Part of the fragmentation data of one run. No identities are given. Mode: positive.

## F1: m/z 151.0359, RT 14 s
m/z:
82.015; 86.993; 87.995; 96.990; 97.006; 100.025; 101.026; 105.004; 118.035; 123.014; 125.010; 126.008; 128.019; 146.030
RA:
33; 100; 16; 16; 7; 31; 8; 60; 30; 60; 6; 5; 30; 41

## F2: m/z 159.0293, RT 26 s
m/z:
79.023; 83.048; 85.030; 86.014; 86.994; 101.055; 102.023; 121.033; 130.060; 131.017; 131.065; 159.030
RA:
29; 94; 73; 67; 33; 34; 38; 42; 47; 44; 31; 100

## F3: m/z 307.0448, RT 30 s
m/z:
76.021; 84.044; 119.049; 123.054; 124.941; 129.069; 131.026; 136.076; 159.026; 169.061; 169.985; 174.993; 185.041; 307.042
RA:
77; 54; 21; 92; 17; 21; 19; 37; 22; 24; 19; 33; 25; 100

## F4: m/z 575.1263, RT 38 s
m/z:
116.019; 137.044; 152.057; 159.028; 174.017; 174.040; 175.002; 177.001; 231.020; 268.074; 306.080; 307.045; 308.050; 309.045
RA:
3; 26; 5; 7; 4; 21; 9; 4; 4; 3; 13; 100; 9; 7

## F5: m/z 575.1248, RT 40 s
m/z:
84.042; 124.076; 137.046; 147.023; 159.031; 174.038; 175.001; 229.025; 263.009; 277.003; 306.084; 307.046; 308.056; 336.071
RA:
4; 4; 48; 4; 8; 17; 14; 6; 4; 4; 13; 100; 6; 4

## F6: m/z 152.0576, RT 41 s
m/z:
87.996; 97.010; 100.024; 105.004; 107.015; 107.085; 109.993; 110.031; 123.014; 128.048; 134.109; 135.032; 136.033; 152.059
RA:
15; 14; 15; 15; 13; 15; 22; 74; 26; 15; 14; 76; 35; 100

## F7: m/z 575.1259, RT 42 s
m/z:
104.109; 116.070; 137.047; 138.044; 152.052; 159.028; 174.039; 175.002; 181.955; 306.082; 307.047; 308.053; 309.046; 378.065
RA:
7; 7; 68; 7; 14; 14; 19; 12; 7; 13; 100; 9; 6; 6

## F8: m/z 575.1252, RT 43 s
m/z:
102.058; 113.061; 137.047; 138.046; 150.057; 162.027; 164.003; 174.040; 175.003; 190.041; 215.976; 226.981; 307.046; 308.053
RA:
7; 6; 57; 7; 7; 6; 7; 13; 19; 6; 5; 6; 100; 8

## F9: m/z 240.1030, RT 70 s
m/z:
95.089; 104.045; 125.019; 129.072; 136.075; 139.961; 141.068; 144.060; 153.061; 157.065; 186.093; 196.116; 230.081; 240.103
RA:
7; 6; 9; 7; 6; 6; 8; 6; 6; 9; 6; 11; 15; 100

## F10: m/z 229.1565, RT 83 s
m/z:
83.049; 85.029; 90.949; 128.953; 131.978; 142.087; 143.093; 154.065; 168.068; 169.055; 182.014; 184.072; 209.183; 229.156
RA:
5; 100; 7; 7; 5; 10; 5; 8; 6; 5; 7; 7; 5; 8

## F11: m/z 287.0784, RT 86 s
m/z:
85.027; 86.063; 95.019; 95.038; 112.052; 114.055; 118.132; 119.034; 120.913; 136.061; 159.036; 177.094; 224.030; 278.876
RA:
14; 22; 17; 13; 100; 15; 15; 18; 21; 80; 14; 14; 15; 15

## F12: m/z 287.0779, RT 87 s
m/z:
86.062; 94.040; 95.024; 95.049; 97.027; 98.986; 112.051; 119.035; 136.060; 138.045; 151.034; 154.025; 203.941; 208.980
RA:
19; 9; 17; 9; 18; 12; 90; 13; 100; 9; 10; 9; 10; 11

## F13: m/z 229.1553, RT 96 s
m/z:
85.028; 90.944; 94.067; 100.944; 107.945; 118.942; 123.966; 128.940; 136.955; 139.056; 144.102; 146.013; 166.074; 167.073
RA:
100; 15; 11; 9; 10; 19; 9; 9; 17; 9; 9; 9; 10; 10

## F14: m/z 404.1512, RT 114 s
m/z:
76.022; 79.055; 84.045; 97.064; 104.965; 110.070; 116.017; 130.049; 145.983; 151.977; 162.030; 184.075; 190.029; 232.983
RA:
49; 14; 16; 100; 14; 13; 21; 17; 13; 17; 15; 13; 20; 14

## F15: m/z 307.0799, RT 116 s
m/z:
80.049; 84.045; 117.962; 119.034; 135.031; 136.064; 137.014; 137.050; 150.078; 152.057; 153.044; 153.061; 196.079; 249.126
RA:
15; 16; 12; 14; 30; 100; 13; 16; 24; 65; 37; 15; 15; 13

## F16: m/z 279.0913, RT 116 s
m/z:
81.069; 102.032; 103.054; 120.080; 121.074; 127.040; 137.084; 144.044; 149.024; 163.061; 183.059; 220.083; 251.099; 279.092
RA:
17; 17; 19; 19; 14; 17; 16; 16; 22; 20; 32; 51; 100; 96

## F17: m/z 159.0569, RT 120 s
m/z:
75.009; 90.947; 95.052; 97.009; 103.054; 107.948; 113.964; 114.975; 118.943; 130.065; 136.957; 154.963
RA:
13; 16; 20; 9; 11; 6; 6; 5; 14; 100; 10; 10

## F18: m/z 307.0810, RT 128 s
m/z:
79.056; 84.044; 97.031; 101.057; 105.074; 110.035; 114.035; 135.031; 136.064; 152.058; 153.038; 181.059; 200.027; 268.891
RA:
25; 47; 34; 17; 23; 30; 19; 42; 99; 100; 17; 20; 17; 19

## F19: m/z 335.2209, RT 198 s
m/z:
79.057; 81.071; 87.045; 91.056; 93.070; 95.087; 105.073; 119.087; 129.070; 131.085; 133.069; 157.104; 158.070; 335.221
RA:
51; 93; 71; 99; 62; 79; 53; 83; 52; 68; 100; 66; 74; 99

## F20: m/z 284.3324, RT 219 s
m/z:
81.069; 83.084; 95.083; 104.105; 123.112; 135.080; 135.123; 155.056; 163.027; 163.145; 179.989; 213.941; 229.063; 284.334
RA:
6; 11; 4; 4; 4; 5; 4; 4; 4; 4; 4; 4; 6; 100

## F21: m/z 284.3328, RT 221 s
m/z:
77.038; 79.058; 93.073; 107.086; 109.105; 110.001; 157.099; 168.080; 175.993; 183.054; 207.983; 209.126; 219.171; 284.332
RA:
9; 10; 8; 8; 8; 8; 11; 8; 8; 8; 8; 9; 14; 100

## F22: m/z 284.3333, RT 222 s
m/z:
79.057; 83.084; 95.085; 97.067; 105.049; 109.098; 112.049; 125.002; 131.004; 131.085; 141.073; 175.021; 213.004; 284.334
RA:
6; 6; 6; 5; 6; 6; 6; 7; 6; 5; 10; 7; 5; 100

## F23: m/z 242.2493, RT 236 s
m/z:
96.015; 96.959; 109.103; 111.081; 114.128; 116.111; 129.049; 132.830; 146.066; 160.111; 168.974; 202.180; 220.873; 242.249
RA:
8; 10; 7; 7; 6; 11; 10; 8; 12; 11; 10; 7; 10; 100

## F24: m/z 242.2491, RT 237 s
m/z:
80.052; 85.067; 114.970; 118.065; 144.993; 152.019; 155.992; 167.067; 168.057; 187.006; 242.249
RA:
5; 9; 9; 8; 10; 7; 5; 12; 11; 8; 100

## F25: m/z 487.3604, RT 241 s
m/z:
85.028; 91.054; 107.082; 111.081; 117.004; 136.066; 176.079; 177.108; 195.140; 251.982; 362.128; 484.439; 485.438; 487.362
RA:
68; 4; 3; 5; 3; 5; 4; 4; 4; 4; 3; 7; 4; 100

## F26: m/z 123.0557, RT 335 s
m/z:
78.034; 80.049; 80.086; 81.052; 83.058; 96.045; 105.044; 123.057
RA:
12; 47; 2; 2; 4; 7; 4; 100

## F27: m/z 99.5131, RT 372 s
m/z:
74.936; 86.000; 92.950; 97.009
RA:
15; 25; 15; 100

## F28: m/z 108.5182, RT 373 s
m/z:
84.001; 97.010; 98.005; 106.016
RA:
10; 85; 13; 100

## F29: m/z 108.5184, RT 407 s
m/z:
78.001; 86.007; 87.005; 94.012; 95.011; 96.008; 97.009; 99.948; 105.018; 106.009
RA:
16; 6; 33; 12; 15; 100; 23; 7; 10; 5

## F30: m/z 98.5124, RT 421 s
m/z:
87.004; 90.947; 95.013; 96.010
RA:
56; 61; 68; 100

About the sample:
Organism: Mus musculus
Mass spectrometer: maXis
Study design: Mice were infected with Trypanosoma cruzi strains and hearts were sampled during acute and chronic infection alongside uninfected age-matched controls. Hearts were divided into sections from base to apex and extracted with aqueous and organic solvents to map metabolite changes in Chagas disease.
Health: uninfected control
Material: heart tissue
Data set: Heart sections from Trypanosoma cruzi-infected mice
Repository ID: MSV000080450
